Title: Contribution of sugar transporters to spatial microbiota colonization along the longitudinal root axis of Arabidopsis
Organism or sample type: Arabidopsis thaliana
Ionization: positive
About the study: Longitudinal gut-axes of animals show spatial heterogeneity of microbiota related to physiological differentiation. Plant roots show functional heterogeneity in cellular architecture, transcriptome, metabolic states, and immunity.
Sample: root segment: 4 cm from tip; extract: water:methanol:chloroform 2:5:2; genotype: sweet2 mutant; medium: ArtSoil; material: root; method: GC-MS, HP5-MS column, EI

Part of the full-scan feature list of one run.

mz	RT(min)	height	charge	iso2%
286.2	15.54	1.6e4	1	8
292.1	15.55	2.7e4	1	15
319.1	15.55	1.7e4	1	20
205.1	15.55	1.6e4	1	-
305.1	15.55	1.2e4	1	-
217.1	15.55	1.8e4	1	14
117.0	15.63	5.0e5	1	5
73.1	15.63	2.8e5	1	-
132.0	15.63	2.8e5	-	-
75.0	15.63	2.2e5	1	7
129.0	15.63	2.0e5	1	-
145.1	15.63	1.7e5	1	-
131.0	15.63	8.3e4	-	-
201.1	15.63	6.4e4	1	6
133.0	15.63	5.7e4	-	-
69.1	15.63	4.0e4	-	-
116.1	15.63	2.7e4	-	-
83.1	15.63	2.4e4	-	-
97.1	15.63	2.3e4	-	-
95.1	15.63	2.2e4	-	-
187.1	15.63	2.2e4	-	-
185.1	15.63	2.2e4	1	-
159.1	15.63	1.9e4	1	9
81.1	15.63	1.9e4	-	-
98.1	15.63	1.8e4	-	-
243.2	15.63	1.8e4	1	9
143.0	15.63	1.7e4	-	-
134.0	15.63	1.5e4	-	-
67.0	15.63	1.4e4	-	-
171.1	15.63	1.4e4	1	-
111.1	15.63	1.3e4	-	-
72.1	15.63	1.2e4	-	-
61.0	15.63	1.2e4	1	9
71.1	15.63	1.2e4	-	-
313.3	15.64	6.7e5	1	7
328.3	15.64	6.6e4	1	7
285.2	15.64	4.0e4	1	6
269.2	15.64	3.7e4	1	24
229.1	15.64	1.4e4	1	12
257.2	15.64	1.2e4	1	10
105.0	15.64	1.1e4	-	-
84.1	15.64	1.1e4	-	-
258.1	16.00	4.7e4	1	7
73.1	16.00	3.1e4	-	-
159.0	16.00	1.6e4	1	4
243.1	16.00	1.3e4	1	7
217.1	16.10	1.7e4	-	-
204.1	16.12	1.6e4	-	-
305.1	16.24	9.0e4	1	15
217.1	16.24	8.8e4	1	10
73.1	16.24	6.1e4	1	-
318.1	16.24	5.0e4	-	-
191.1	16.24	4.6e4	1	11
265.1	16.24	2.2e4	1	22
319.1	16.24	2.1e4	-	-
204.1	16.24	1.9e4	-	-
221.1	16.26	2.5e4	1	17
355.1	16.26	4.9e4	1	28
281.0	16.26	2.6e4	1	17
117.0	16.89	1.1e4	-	-
314.3	16.91	2.3e4	1	7
109.1	17.05	1.2e4	-	-
341.3	17.05	7.9e5	1	7
117.0	17.05	5.9e5	1	4
132.0	17.05	3.4e5	-	-
73.1	17.05	3.1e5	1	-
145.1	17.05	2.4e5	1	-
129.0	17.05	2.4e5	1	-
75.0	17.05	2.3e5	1	7
356.3	17.05	1.1e5	1	8
131.0	17.05	9.0e4	-	-
201.1	17.05	8.8e4	1	6
133.0	17.05	7.8e4	-	-
313.2	17.05	5.0e4	1	-
69.1	17.05	4.8e4	-	-
297.2	17.05	4.4e4	1	-
116.0	17.05	3.3e4	-	-
83.1	17.05	3.2e4	-	-
97.1	17.05	3.2e4	-	-
185.1	17.05	3.0e4	1	-
257.2	17.05	3.0e4	1	7
187.1	17.05	2.9e4	-	-
95.1	17.05	2.8e4	-	-
159.1	17.05	2.6e4	1	7
98.1	17.05	2.4e4	-	-
143.0	17.05	2.2e4	-	-
134.0	17.05	1.9e4	-	-
111.1	17.05	1.9e4	-	-
71.1	17.05	1.8e4	-	-
171.1	17.05	1.8e4	1	-
67.1	17.05	1.7e4	-	-
84.1	17.05	1.4e4	-	-
271.2	17.05	1.4e4	1	9
72.1	17.05	1.3e4	-	-
85.1	17.05	1.3e4	-	-
241.1	17.05	1.2e4	-	-
215.1	17.05	1.2e4	1	-
105.0	17.05	1.2e4	1	-
89.0	17.05	1.1e4	-	-
99.1	17.05	1.1e4	-	-
